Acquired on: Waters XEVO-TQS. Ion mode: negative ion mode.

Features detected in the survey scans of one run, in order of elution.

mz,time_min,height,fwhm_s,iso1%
164.658,7.69,1.9e6,40,-
450.045,7.73,2.4e6,40,-
174.773,7.77,1.0e7,11,-
174.709,7.77,1.0e7,18,-
174.901,7.77,1.0e7,18,-
175.093,7.77,9.6e6,16,-
174.645,7.77,9.4e6,18,-
175.157,7.77,9.1e6,18,-
175.029,7.77,9.1e6,21,-
174.965,7.77,9.0e6,18,-
174.389,7.77,6.2e6,16,-
175.221,7.77,5.8e6,24,-
175.285,7.77,3.6e6,21,-
125.348,7.77,3.6e6,74,-
283.286,7.82,5.2e6,47,-
94.808,7.82,2.9e6,37,-
95.192,7.82,2.7e6,34,-
94.616,7.82,2.7e6,37,-
311.454,7.82,1.7e6,26,-
95.000,7.86,3.1e6,40,-
95.064,7.86,3.0e6,42,-
118.817,7.86,2.1e6,18,-
194.684,7.95,1.2e7,24,-
254.798,7.95,1.1e7,13,-
195.196,7.95,1.1e7,18,-
194.812,7.95,1.0e7,21,-
195.068,7.95,8.8e6,26,-
314.782,7.95,8.7e6,16,-
194.555,7.95,8.6e6,21,-
254.990,7.95,8.5e6,69,-
254.606,7.95,7.7e6,16,-
254.670,7.95,7.6e6,26,-
254.734,7.95,7.3e6,16,-
314.590,7.95,7.1e6,21,-
314.654,7.95,5.8e6,18,-
314.270,7.95,5.4e6,21,-
194.876,7.99,1.3e7,13,-
195.004,7.99,1.3e7,13,-
194.940,7.99,1.2e7,11,-
292.441,7.99,1.1e7,13,-
194.748,7.99,1.1e7,24,-
194.619,7.99,1.0e7,13,-
292.569,7.99,1.0e7,13,-
78.354,7.99,9.0e6,8,-
195.132,7.99,8.9e6,13,-
294.361,7.99,8.6e6,69,-
294.425,7.99,8.5e6,66,-
194.427,7.99,7.2e6,24,-
292.697,7.99,7.2e6,66,-
292.953,7.99,7.2e6,18,-
292.889,7.99,7.0e6,18,-
292.825,7.99,6.8e6,26,-
292.312,7.99,6.0e6,55,-
293.081,7.99,5.7e6,40,-
303.387,7.99,5.4e6,29,-
296.282,7.99,5.2e6,13,-
292.184,7.99,5.0e6,24,-
254.542,7.99,4.9e6,13,-
293.017,7.99,4.6e6,21,-
383.599,7.99,4.3e6,21,-
199.037,7.99,4.1e6,18,-
383.343,7.99,3.9e6,13,-
314.847,7.99,3.9e6,24,-
293.145,7.99,3.8e6,21,-
394.354,7.99,3.7e6,24,-
383.471,7.99,3.7e6,18,-
296.218,7.99,3.6e6,32,-
208.192,7.99,3.2e6,66,-
392.689,7.99,2.9e6,29,-
294.105,7.99,2.8e6,42,-
383.727,7.99,2.5e6,13,-
394.162,7.99,2.3e6,18,-
394.418,7.99,2.2e6,16,-
306.076,7.99,2.1e6,24,-
204.159,8.04,1.3e7,69,-
214.786,8.04,1.2e7,13,-
212.801,8.04,1.1e7,40,-
203.326,8.04,1.1e7,32,-
294.809,8.04,1.0e7,18,-
294.489,8.04,1.0e7,16,-
215.042,8.04,9.4e6,16,-
295.001,8.04,9.2e6,16,-
294.553,8.04,9.1e6,74,-
294.745,8.04,8.9e6,21,-
294.617,8.04,8.5e6,18,-
212.609,8.04,8.1e6,24,-
294.873,8.04,7.9e6,18,-
292.377,8.04,7.6e6,16,-
355.689,8.04,6.7e6,13,-
207.872,8.04,6.6e6,69,-
292.633,8.04,6.5e6,18,-
207.808,8.04,6.3e6,29,-
207.936,8.04,6.3e6,18,-
294.233,8.04,6.0e6,13,-
296.730,8.04,5.4e6,21,-
208.064,8.04,5.0e6,26,-
115.360,8.04,5.0e6,18,-
206.975,8.04,4.5e6,8,-
207.424,8.04,4.3e6,18,-
392.561,8.04,3.9e6,13,-
